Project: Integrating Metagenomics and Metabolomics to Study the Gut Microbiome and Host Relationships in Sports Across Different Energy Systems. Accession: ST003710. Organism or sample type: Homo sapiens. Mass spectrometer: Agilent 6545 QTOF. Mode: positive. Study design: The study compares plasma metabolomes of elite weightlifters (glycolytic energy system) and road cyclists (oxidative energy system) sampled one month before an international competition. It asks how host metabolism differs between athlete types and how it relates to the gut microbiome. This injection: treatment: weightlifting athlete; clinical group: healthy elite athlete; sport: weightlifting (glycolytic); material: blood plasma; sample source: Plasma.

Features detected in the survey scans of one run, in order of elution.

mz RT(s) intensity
689.559 758 3.7e3
772.617 758 3.7e3
757.622 758 3.6e3
732.606 758 3.5e3
291.068 758 3.5e3
836.615 758 3.3e3
797.590 758 2.9e3
715.575 758 2.7e3
835.604 758 2.6e3
701.561 758 2.5e3
833.586 758 2.3e3
730.538 758 2.2e3
717.590 758 1.9e3
791.578 758 1.9e3
326.399 758 1.8e3
822.636 758 1.7e3
799.670 758 1.5e3
288.254 758 1.5e3
221.153 758 1.5e3
150.113 758 1.3e3
691.539 758 1.2e3
798.650 758 1.1e3
360.364 759 5.2e3
809.646 759 3.5e3
770.569 759 3.1e3
675.545 759 2.3e3
818.605 759 2.0e3
785.710 759 1.6e3
315.196 759 1.5e3
725.559 759 1.2e3
416.366 759 1.1e3
395.278 760 3.6e3
355.285 760 2.8e3
165.091 760 1.6e3
568.385 760 1.4e3
149.046 761 4.2e3
301.218 761 3.2e3
924.015 761 2.4e3
416.372 761 1.4e3
62.929 761 1.2e3
